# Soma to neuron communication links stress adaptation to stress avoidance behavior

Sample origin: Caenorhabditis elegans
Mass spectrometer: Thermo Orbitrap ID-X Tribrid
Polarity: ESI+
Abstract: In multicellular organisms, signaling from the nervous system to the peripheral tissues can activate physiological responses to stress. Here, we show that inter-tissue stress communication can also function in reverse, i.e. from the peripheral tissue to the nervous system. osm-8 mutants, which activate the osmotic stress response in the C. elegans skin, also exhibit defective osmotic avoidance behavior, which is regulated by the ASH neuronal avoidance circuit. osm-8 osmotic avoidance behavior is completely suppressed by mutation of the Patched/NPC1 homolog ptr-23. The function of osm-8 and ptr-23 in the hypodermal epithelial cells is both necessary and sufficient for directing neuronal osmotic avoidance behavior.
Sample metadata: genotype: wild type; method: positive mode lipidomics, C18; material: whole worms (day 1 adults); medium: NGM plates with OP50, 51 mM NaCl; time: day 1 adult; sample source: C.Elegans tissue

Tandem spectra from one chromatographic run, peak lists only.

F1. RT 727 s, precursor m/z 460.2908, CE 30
MZ           rel_int
159.066      999
148.942      812
383.316      784
245.287      769
157.200      733
238.755      683

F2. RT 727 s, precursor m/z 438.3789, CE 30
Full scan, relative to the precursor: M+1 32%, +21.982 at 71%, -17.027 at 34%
MZ           rel_int
133.086      999
89.060       917
79.877       554
60.280       552
55.561       546
181.286      537
252.463      534
82.183       531

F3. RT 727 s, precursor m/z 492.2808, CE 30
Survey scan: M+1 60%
MZ           rel_int
52.864       999
94.408       853
94.070       850

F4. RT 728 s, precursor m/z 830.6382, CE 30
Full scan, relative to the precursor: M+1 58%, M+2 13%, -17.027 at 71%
MZ           rel_int
184.073      999
772.591      91

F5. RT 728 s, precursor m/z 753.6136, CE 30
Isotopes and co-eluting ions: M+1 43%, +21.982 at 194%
MZ           rel_int
184.073      999
613.519      67

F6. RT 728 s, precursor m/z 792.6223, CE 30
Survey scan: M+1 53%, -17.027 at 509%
MZ           rel_int
184.073      999
651.540      102
365.307      58
663.288      47
266.015      40

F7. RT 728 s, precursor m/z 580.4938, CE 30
MZ           rel_int
82.384       999
308.804      949
348.483      884
245.263      865
71.985       846
89.451       829
160.490      791

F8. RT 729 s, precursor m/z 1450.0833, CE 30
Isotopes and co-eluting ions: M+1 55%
MZ           rel_int
184.073      999
612.512      117
639.596      108
268.242      95

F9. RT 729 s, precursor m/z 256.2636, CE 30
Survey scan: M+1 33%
MZ           rel_int
256.264      999
71.074       237
110.951      225
132.140      214

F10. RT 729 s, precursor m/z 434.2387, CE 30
MZ           rel_int
73.926       999
104.158      992
67.333       946
54.021       940
253.694      933
52.571       906
55.281       881
69.083       871
101.154      803

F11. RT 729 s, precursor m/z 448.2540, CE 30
MZ           rel_int
88.112       999
362.972      811
76.331       803
59.504       756
55.204       719

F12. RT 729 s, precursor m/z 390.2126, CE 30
MZ           rel_int
149.024      999
132.661      165
51.968       144
90.981       130

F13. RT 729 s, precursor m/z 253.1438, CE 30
MZ           rel_int
104.082      999
70.948       984
84.966       970
74.072       930

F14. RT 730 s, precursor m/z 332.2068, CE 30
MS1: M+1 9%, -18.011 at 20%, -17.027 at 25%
MZ           rel_int
199.968      999
160.471      901
168.698      878
232.411      871
120.258      852
262.107      829
88.113       770
95.157       756
74.754       744

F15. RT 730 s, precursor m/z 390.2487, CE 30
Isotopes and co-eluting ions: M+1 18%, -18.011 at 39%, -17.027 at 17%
MZ           rel_int
149.023      999
167.035      195
57.070       191
171.100      179
62.021       174

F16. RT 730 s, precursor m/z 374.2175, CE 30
MZ           rel_int
267.981      999
89.245       758

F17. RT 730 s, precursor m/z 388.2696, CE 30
MZ           rel_int
88.112       999
376.969      542
150.764      506
71.463       483
109.090      467

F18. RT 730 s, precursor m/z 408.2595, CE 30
MZ           rel_int
113.100      999
404.357      999
127.059      808
223.946      805
144.065      756

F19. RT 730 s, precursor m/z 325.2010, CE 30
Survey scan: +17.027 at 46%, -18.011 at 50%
MZ           rel_int
55.897       999
260.047      934
295.206      868
143.928      855
179.859      810

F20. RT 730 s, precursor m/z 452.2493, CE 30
MZ           rel_int
89.060       999
133.085      992
57.928       900
108.148      842
55.911       838
213.258      742

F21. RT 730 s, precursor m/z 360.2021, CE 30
MZ           rel_int
124.949      999
115.039      978
141.092      919
300.126      906
103.974      805

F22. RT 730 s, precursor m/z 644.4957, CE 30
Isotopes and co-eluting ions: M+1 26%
MZ           rel_int
133.086      999
89.060       842
167.092      442
244.944      427
83.094       419

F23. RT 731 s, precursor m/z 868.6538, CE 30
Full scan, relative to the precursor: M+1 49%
MZ           rel_int
184.073      999
810.601      76
184.052      51

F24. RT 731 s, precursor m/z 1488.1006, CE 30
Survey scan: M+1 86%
MZ           rel_int
184.073      999
185.077      61
772.588      50
658.659      37
475.915      35
909.520      33

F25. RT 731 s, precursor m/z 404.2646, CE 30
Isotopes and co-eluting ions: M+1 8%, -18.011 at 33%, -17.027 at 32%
MZ           rel_int
88.112       999
204.028      542
296.267      532
357.222      511
237.735      507
133.077      465

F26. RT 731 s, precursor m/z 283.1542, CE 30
MZ           rel_int
163.072      999
173.045      939
85.985       929
195.088      899
109.101      881
145.841      861
203.936      854
198.192      814
229.006      789
64.033       778
58.946       772
86.115       752
275.254      752
135.105      747

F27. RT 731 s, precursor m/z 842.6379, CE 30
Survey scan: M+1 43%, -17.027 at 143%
MZ           rel_int
184.073      999
212.052      91
129.493      88
396.099      86

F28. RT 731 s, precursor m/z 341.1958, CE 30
MZ           rel_int
206.243      999
281.266      824
251.788      823
152.988      776
124.151      714

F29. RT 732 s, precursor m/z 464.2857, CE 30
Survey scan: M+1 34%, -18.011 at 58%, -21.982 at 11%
MZ           rel_int
72.907       999
119.592      938
62.105       928
80.828       874
168.443      862

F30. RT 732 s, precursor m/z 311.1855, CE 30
MZ           rel_int
76.114       999
105.896      819
97.931       761
111.556      720

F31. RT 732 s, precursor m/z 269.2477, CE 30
MZ           rel_int
99.537       999
167.570      987
73.068       939

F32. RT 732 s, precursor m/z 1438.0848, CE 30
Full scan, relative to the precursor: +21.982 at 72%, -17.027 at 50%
MZ           rel_int
184.073      999
228.566      136
238.091      130
411.945      121

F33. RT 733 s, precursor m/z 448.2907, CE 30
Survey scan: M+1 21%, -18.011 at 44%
MZ           rel_int
88.112       999
392.175      360
154.951      330
53.017       319
257.090      317

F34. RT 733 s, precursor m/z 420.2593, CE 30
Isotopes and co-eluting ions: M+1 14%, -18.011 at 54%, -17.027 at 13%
MZ           rel_int
97.065       999
304.835      915
174.058      894
211.125      863

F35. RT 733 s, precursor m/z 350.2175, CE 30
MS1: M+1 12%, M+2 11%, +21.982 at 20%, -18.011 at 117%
MZ           rel_int
73.089       999
62.455       963
265.635      960
146.746      879

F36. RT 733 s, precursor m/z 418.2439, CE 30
MZ           rel_int
72.053       999
88.112       913
401.121      855
227.006      824

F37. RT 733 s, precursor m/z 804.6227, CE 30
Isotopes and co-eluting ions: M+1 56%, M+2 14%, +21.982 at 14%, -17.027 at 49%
MZ           rel_int
184.073      999
746.577      48

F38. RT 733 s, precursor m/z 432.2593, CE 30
MZ           rel_int
88.112       999
54.666       337
52.133       325
93.185       322
137.124      315

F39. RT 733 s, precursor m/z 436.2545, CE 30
MZ           rel_int
149.024      999
391.700      261
91.331       246
56.653       228
58.268       225
314.149      221
200.343      220
51.219       215
101.206      213
57.801       197

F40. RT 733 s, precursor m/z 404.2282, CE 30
MZ           rel_int
88.112       999
63.436       684
97.065       677
77.999       646

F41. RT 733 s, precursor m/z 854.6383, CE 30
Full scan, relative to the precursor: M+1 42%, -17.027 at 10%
MZ           rel_int
184.073      999
627.531      164
374.413      95
794.552      91
665.378      88
305.804      84

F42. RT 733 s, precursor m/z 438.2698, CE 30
MZ           rel_int
133.086      999
216.184      457
305.718      413
88.065       371

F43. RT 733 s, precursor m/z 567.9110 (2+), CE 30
MZ           rel_int
368.352      999
467.859      547
123.117      511
1128.396     459
554.503      422
761.475      416
485.289      372
468.355      360
520.241      357
320.237      349

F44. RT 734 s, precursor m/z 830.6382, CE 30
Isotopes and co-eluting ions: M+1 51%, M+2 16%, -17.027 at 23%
MZ           rel_int
184.073      999
772.588      60

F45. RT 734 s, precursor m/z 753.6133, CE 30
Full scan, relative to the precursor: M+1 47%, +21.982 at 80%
MZ           rel_int
184.073      999
613.520      193
86.097       33

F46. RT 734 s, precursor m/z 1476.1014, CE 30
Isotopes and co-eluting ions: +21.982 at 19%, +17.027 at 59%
MZ           rel_int
184.073      999
772.582      72
184.053      48
812.983      45

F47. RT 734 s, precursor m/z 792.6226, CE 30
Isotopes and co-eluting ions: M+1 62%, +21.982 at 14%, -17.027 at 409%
MZ           rel_int
184.073      999
651.541      136
578.867      95
350.987      83
317.361      76
138.997      76

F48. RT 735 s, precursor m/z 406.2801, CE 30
MZ           rel_int
52.837       999
117.042      977
138.440      899

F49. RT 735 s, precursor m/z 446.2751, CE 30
MZ           rel_int
88.112       999
57.080       545
89.981       535
374.136      506

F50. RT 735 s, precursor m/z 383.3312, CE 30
MZ           rel_int
383.329      999
361.139      219

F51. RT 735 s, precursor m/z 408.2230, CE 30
MZ           rel_int
50.387       999
211.158      949
168.150      943
59.468       919
65.309       827

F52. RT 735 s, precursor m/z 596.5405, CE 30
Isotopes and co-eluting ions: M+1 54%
MZ           rel_int
320.836      999
101.750      993
277.127      993

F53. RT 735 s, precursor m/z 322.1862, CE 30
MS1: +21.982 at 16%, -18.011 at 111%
MZ           rel_int
50.544       999
50.296       964
84.755       957
80.354       952
52.872       933
300.277      932
315.583      914

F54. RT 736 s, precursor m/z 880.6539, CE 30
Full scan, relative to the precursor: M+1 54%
MZ           rel_int
184.073      999
155.196      75
169.082      72
185.814      64
295.347      64
601.999      62

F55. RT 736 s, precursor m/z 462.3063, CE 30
MZ           rel_int
88.112       999
105.903      791
70.973       650
79.063       570

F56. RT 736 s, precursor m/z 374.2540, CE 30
MZ           rel_int
88.112       999
69.679       663
308.867      608
59.091       525

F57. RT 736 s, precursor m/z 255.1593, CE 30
MZ           rel_int
109.101      999
123.081      861
62.460       689
91.697       677
113.503      675
61.177       659
96.237       643
150.986      612

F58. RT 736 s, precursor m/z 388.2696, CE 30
MZ           rel_int
88.112       999
214.989      504
97.151       481
378.131      469
145.634      465
151.295      420

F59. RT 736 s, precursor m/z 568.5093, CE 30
MZ           rel_int
187.193      999
276.206      898
367.623      812

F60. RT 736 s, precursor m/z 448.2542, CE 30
MZ           rel_int
88.112       999
291.836      801
119.994      757
138.840      730
309.690      712
155.049      675

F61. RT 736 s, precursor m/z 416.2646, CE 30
MZ           rel_int
194.378      999
58.988       970
51.380       887
63.061       825
349.266      825

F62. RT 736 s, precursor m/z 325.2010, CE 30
MZ           rel_int
150.734      999
183.337      950
136.198      909
302.936      904

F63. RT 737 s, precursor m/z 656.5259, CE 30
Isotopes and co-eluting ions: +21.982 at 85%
MZ           rel_int
78.164       999
240.191      976
90.142       854
106.251      849
88.509       846

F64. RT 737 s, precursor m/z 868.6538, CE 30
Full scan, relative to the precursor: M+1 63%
MZ           rel_int
184.073      999
319.920      231
527.076      202

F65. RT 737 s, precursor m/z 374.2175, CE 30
MZ           rel_int
133.494      999
56.355       946
138.481      922

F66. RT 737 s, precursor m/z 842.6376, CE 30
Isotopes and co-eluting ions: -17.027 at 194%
MZ           rel_int
184.074      999
234.205      344
100.928      304
90.052       276

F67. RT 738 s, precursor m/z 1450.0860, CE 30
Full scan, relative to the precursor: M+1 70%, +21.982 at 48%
MZ           rel_int
184.073      999
222.863      92
271.821      91
179.828      82
672.670      81

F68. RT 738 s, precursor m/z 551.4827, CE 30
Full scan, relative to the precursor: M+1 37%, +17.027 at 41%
MZ           rel_int
165.157      999
305.952      885
341.024      804
73.998       795

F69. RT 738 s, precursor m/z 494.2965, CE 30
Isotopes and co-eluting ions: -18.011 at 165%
MZ           rel_int
103.248      999
222.960      982
65.129       942
222.385      866

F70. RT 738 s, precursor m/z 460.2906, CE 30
MZ           rel_int
159.065      999
97.802       674
63.865       654
261.636      647
68.534       619
74.001       615

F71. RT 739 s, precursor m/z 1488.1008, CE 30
MZ           rel_int
184.073      999
772.584      69
773.587      67
185.076      62

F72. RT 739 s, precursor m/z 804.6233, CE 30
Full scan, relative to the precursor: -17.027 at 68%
MZ           rel_int
184.073      999
514.693      97
567.238      91
272.005      89

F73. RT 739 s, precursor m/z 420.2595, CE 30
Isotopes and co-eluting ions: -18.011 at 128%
MZ           rel_int
386.900      999
107.119      879
94.881       864
364.409      849
400.220      835
176.796      833
98.859       816
271.160      811
109.964      798
74.069       795
85.051       793
323.044      781
305.242      774
138.052      773

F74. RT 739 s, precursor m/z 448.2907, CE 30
MZ           rel_int
88.111       999
360.893      788
340.186      725
386.383      677

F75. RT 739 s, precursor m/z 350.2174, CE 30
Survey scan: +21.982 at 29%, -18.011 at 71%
MZ           rel_int
205.130      999
110.867      951
76.063       923
68.934       894

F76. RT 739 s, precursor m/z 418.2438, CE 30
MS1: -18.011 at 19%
MZ           rel_int
89.876       999
206.525      930

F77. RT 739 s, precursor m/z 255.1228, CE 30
MZ           rel_int
73.159       999
74.067       940

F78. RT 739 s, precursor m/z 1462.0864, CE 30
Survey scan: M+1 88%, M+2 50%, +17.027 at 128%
MZ           rel_int
184.073      999
850.431      94
817.155      92
210.901      84
188.865      79

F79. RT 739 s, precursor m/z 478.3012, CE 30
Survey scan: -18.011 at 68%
MZ           rel_int
88.111       999
166.134      804
256.138      796
216.082      723

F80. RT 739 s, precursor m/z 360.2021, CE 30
MZ           rel_int
53.356       999
80.358       965
142.914      947
101.270      934
183.513      905
229.562      874
354.631      866
58.729       850
56.579       847
181.853      837
141.794      836

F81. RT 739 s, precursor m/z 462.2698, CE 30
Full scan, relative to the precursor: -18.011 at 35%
MZ           rel_int
184.340      999
317.886      949
90.333       927
124.245      907
398.170      896
97.593       891
159.241      847
400.132      785

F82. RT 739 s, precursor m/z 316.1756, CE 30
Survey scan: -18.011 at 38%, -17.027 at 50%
MZ           rel_int
65.491       999
59.884       948
96.171       894
128.423      871
227.966      862
68.668       838

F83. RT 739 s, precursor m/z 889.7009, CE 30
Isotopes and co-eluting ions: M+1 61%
MZ           rel_int
184.073      999
301.014      77
490.329      73
772.584      73
504.339      68
300.016      52
392.988      41
377.267      34
707.831      33
135.936      31

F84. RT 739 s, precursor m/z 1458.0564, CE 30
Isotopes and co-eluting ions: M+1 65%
MZ           rel_int
613.516      999
563.500      926
575.511      843
184.075      734
775.490      707
645.794      557

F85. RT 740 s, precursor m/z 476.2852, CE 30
MZ           rel_int
57.070       999
52.499       908
76.372       904
140.220      867
53.603       802

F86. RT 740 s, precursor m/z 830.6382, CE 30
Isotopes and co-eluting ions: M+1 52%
MZ           rel_int
184.073      999
772.584      84

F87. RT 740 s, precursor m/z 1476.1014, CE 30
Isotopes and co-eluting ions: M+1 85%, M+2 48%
MZ           rel_int
184.073      999
772.584      109

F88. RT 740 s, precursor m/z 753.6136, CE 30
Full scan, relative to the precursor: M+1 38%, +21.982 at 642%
MZ           rel_int
184.073      999
613.519      243

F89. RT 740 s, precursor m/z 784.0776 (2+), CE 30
MZ           rel_int
184.073      999
794.568      42
611.502      34

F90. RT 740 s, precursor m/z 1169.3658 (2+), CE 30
MZ           rel_int
184.073      999
794.567      358
735.490      172
611.498      169
504.347      136
772.586      136
795.572      127
490.329      88
589.514      77
773.582      67
1765.204     43
606.937      37
185.075      32

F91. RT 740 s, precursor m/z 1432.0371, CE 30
MZ           rel_int
575.505      999
416.349      96
213.741      94
1105.165     92
254.405      88
